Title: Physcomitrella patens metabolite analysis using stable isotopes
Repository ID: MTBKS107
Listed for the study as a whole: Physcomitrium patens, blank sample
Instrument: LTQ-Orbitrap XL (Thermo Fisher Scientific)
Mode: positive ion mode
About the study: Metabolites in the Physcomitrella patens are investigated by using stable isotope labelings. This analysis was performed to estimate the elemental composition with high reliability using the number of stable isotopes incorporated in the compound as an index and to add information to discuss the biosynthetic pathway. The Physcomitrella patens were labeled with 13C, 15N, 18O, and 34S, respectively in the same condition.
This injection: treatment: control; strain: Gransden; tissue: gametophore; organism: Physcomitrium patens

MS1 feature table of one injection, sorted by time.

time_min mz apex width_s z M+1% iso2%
30.97 102.091 1.8e5 35 - - -
31.01 167.107 5.2e4 10 - - -
31.01 291.196 3.8e4 12 1 20 -
31.01 273.185 2.5e4 12 - - -
31.01 450.285 2.3e4 10 1 21 -
31.06 177.127 5.8e4 13 1 8 -
31.06 572.343 5.0e4 13 1 33 -
31.06 523.254 4.8e4 13 1 30 -
31.06 271.242 2.8e4 13 1 20 -
31.18 470.260 1.1e5 10 1 19 -
31.18 649.287 1.0e5 10 1 31 -
31.22 348.202 4.0e4 13 1 18 -
31.31 581.296 2.9e4 13 1 35 -
31.31 598.322 1.9e4 13 - - -
31.35 158.003 9.6e4 71 - - -
31.35 426.691 2.1e4 13 2 48 -
31.35 617.261 2.0e4 64 1 37 -
31.44 594.340 1.9e4 18 1 31 -
31.52 102.034 4.6e4 356 - - -
31.52 289.249 3.5e4 13 - - -
31.57 102.092 1.4e5 15 - - -
31.57 226.180 7.1e4 13 1 12 -
31.57 633.415 3.8e4 13 1 46 -
31.61 577.301 4.7e4 13 1 33 -
31.65 667.296 2.3e4 10 - - -
31.69 470.260 2.0e4 13 - - -
31.86 555.092 4.3e4 13 1 37 -
31.91 171.149 1.1e5 28 - - -
32.03 186.956 1.8e5 56 - - -
32.03 484.275 5.6e4 10 1 15 -
32.03 683.016 1.9e4 18 1 44 -
32.12 110.020 8.2e4 84 - - -
32.16 209.117 2.4e4 13 - - -
32.25 246.170 2.4e4 15 - - -
32.25 229.143 2.0e4 15 - - -
32.33 186.956 1.5e5 13 - - -
32.33 555.092 4.3e4 13 1 29 -
32.46 158.961 7.6e4 125 - - -
32.46 288.253 3.8e4 13 1 16 -
32.46 557.108 2.0e4 13 1 24 -
32.54 666.434 3.5e4 84 - - -
32.54 407.258 3.2e4 13 - - -
32.54 232.191 2.3e4 10 - - -
32.58 158.003 8.0e4 100 - - -
32.58 304.285 2.5e4 13 1 18 -
32.67 362.217 1.7e5 13 1 16 -
32.67 244.264 7.6e4 10 1 13 -
32.67 288.290 2.1e4 10 - - -
32.71 420.259 2.7e4 15 1 15 -
32.75 214.180 3.2e4 18 1 9 -
32.84 171.149 1.0e5 71 - - -
32.92 404.207 3.0e4 13 1 22 -
32.92 390.191 1.9e4 10 - - -
32.96 666.370 2.0e4 13 - - -
33.01 343.295 1.3e5 13 1 20 -
33.13 287.141 1.2e5 15 1 13 -
33.13 304.167 2.3e4 18 - - -
33.22 163.133 4.4e4 471 - - -
33.26 244.263 4.2e4 10 - - -
33.30 214.253 1.9e4 10 - - -
33.34 191.164 3.6e4 15 - - -
33.43 304.285 6.1e4 13 - - -
33.47 484.275 6.2e4 13 1 20 -
33.56 615.405 1.1e5 13 1 47 10
33.56 171.149 9.3e4 16 - - -
33.56 110.020 7.1e4 79 - - -
33.60 230.248 3.5e4 13 - - -
33.65 864.233 7.3e4 18 2 69 -
33.69 863.982 4.5e4 18 2 162 -
33.69 877.713 2.2e4 18 2 76 -
33.69 877.964 2.2e4 18 - - -
33.78 186.956 1.5e5 36 - - -
34.03 171.149 9.6e4 36 - - -
34.03 590.353 3.1e4 13 1 26 -
34.29 834.282 2.1e4 48 1 38 -
34.33 186.956 1.7e5 25 1 3 -
34.41 171.149 8.9e4 33 - - -
34.50 110.020 7.1e4 33 - - -
34.75 205.143 9.3e4 10 1 9 -
34.79 355.230 3.3e4 374 1 20 -
34.79 668.385 2.6e4 13 1 25 -
34.84 222.170 2.7e4 16 - - -
34.88 860.485 5.1e4 16 - - -
34.88 860.234 4.6e4 19 2 62 -
34.88 859.983 2.3e4 19 1 83 -
35.02 171.149 8.4e4 16 - - -
35.28 110.020 6.8e4 308 - - -
35.28 432.238 5.6e4 12 1 27 -
35.28 404.207 3.5e4 12 1 28 -
35.28 599.409 3.3e4 64 1 42 -
35.28 387.180 3.3e4 12 - - -
35.28 418.222 2.9e4 12 - - -
35.28 235.169 2.3e4 15 - - -
35.45 199.133 4.7e4 7 - - -
35.48 273.254 1.3e5 21 1 15 -
35.48 259.238 5.3e4 21 1 13 -
35.48 250.178 1.9e4 21 - - -
35.52 291.195 1.0e5 14 1 16 -
35.56 199.133 1.3e5 9 1 9 -
35.56 181.122 3.4e4 14 1 9 -
35.56 615.404 2.4e4 26 1 46 -
35.60 302.269 4.0e4 12 1 13 -
35.60 348.326 2.9e4 12 - - -
35.64 224.063 1.6e5 21 1 2 6
35.64 316.284 3.2e4 12 1 17 -
35.68 241.074 3.2e4 19 - - -
35.68 295.227 1.9e4 212 1 14 -
35.80 418.298 2.5e4 284 1 23 -
35.80 390.267 2.1e4 261 - - -
35.88 272.295 2.2e4 13 - - -
36.01 291.196 1.2e5 15 1 19 -
36.01 336.253 1.9e4 13 - - -
36.09 186.956 1.2e5 20 1 4 -
36.09 332.316 5.5e4 13 1 21 -
36.13 398.267 5.4e4 15 1 16 -
36.22 694.401 1.5e5 13 1 35 8
36.22 1098.335 1.3e5 20 1 23 -
36.22 677.374 1.2e5 13 1 33 -
36.22 659.364 5.4e4 13 1 38 -
36.22 497.311 2.9e4 13 1 26 -
36.26 1098.084 1.0e5 20 2 116 -
36.26 1098.836 7.7e4 20 1 16 -
36.26 404.319 4.9e4 223 - - -
36.26 1097.834 3.5e4 20 - - -
36.26 539.321 2.7e4 10 - - -
36.48 390.303 2.7e4 169 1 23 -
36.60 539.322 6.0e4 11 1 33 -
36.60 694.401 4.4e4 13 1 36 -
36.60 677.374 3.8e4 11 1 39 -
36.60 659.364 2.5e4 11 - - -
36.63 291.196 3.7e4 15 - - -
36.70 811.310 1.4e5 14 1 42 10
36.70 795.336 1.0e5 14 1 44 13
36.70 387.190 9.7e4 12 1 26 -
36.70 425.136 9.4e4 18 1 21 8
36.70 221.053 4.4e4 8 2 16 -
36.70 498.260 4.3e4 26 1 21 -
36.70 804.396 3.9e4 18 - - -
36.70 446.218 2.8e4 14 1 30 -
36.70 790.408 2.7e4 12 1 24 -
36.70 432.229 2.6e4 23 - - -
36.70 387.160 2.6e4 14 - - -
36.70 266.228 2.0e4 12 - - -
36.70 262.080 1.9e4 14 - - -
36.73 652.406 1.7e5 14 1 36 5
36.73 471.249 1.5e5 12 1 25 -
36.73 241.567 1.2e5 12 2 31 -
36.73 409.162 1.1e5 18 1 25 -
36.73 121.065 1.0e5 10 - - -
36.73 233.581 7.3e4 14 2 32 -
36.73 460.270 6.6e4 16 1 27 -
36.73 486.098 6.0e4 14 1 43 -
36.73 414.140 5.8e4 10 2 60 -
36.73 457.234 4.0e4 10 1 24 -
36.73 404.194 4.0e4 16 1 26 -
36.73 406.154 3.9e4 10 2 46 -
36.73 263.092 3.6e4 12 - - -
36.73 147.065 2.9e4 12 - - -
36.73 265.107 2.7e4 12 - - -
36.73 127.039 2.5e4 12 - - -
36.73 404.229 2.4e4 14 1 20 -
36.73 129.055 2.0e4 12 - - -
36.77 173.154 8.7e4 21 - - -
36.77 404.197 4.7e4 14 1 22 -
36.77 387.158 3.9e4 8 - - -
36.77 249.211 3.7e4 16 - - -
36.77 387.200 3.4e4 12 1 26 -
36.77 404.184 2.8e4 10 1 22 -
36.77 404.233 2.5e4 14 1 19 -
36.77 387.216 2.2e4 12 - - -
36.77 115.112 2.1e4 19 - - -
36.80 271.188 1.2e5 21 1 14 -
36.80 387.194 5.3e4 10 1 23 -
36.80 404.222 4.0e4 12 1 23 -
36.80 350.290 2.6e4 21 1 19 -
36.80 805.399 2.2e4 14 - - -
36.80 287.162 1.9e4 19 - - -
36.83 158.154 5.3e4 8 1 9 -
36.83 469.280 4.8e4 11 1 26 -
36.83 336.275 3.2e4 21 - - -
36.87 504.317 3.7e4 13 1 25 -
36.91 694.401 4.7e4 12 1 31 -
36.91 515.322 1.9e4 12 - - -
36.95 677.374 3.4e4 12 1 41 -
37.07 205.107 1.9e4 57 - - -
37.11 549.080 3.8e4 13 - - -
37.15 767.502 2.5e4 13 1 40 -
37.28 448.291 3.9e4 13 1 21 -
37.42 371.327 3.8e4 13 1 21 -
37.51 304.300 2.0e4 13 - - -
37.64 432.238 1.2e5 13 1 26 -
37.64 418.223 9.2e4 13 1 22 -
37.78 172.170 2.7e4 21 - - -
37.78 634.408 2.1e4 62 1 44 -
37.82 307.206 2.9e4 13 1 20 -
37.82 363.293 2.1e4 136 - - -
37.82 343.227 1.9e4 13 - - -
37.86 615.404 4.3e4 37 1 44 -
37.91 542.324 5.5e4 13 1 26 -
38.04 286.311 2.6e4 11 - - -
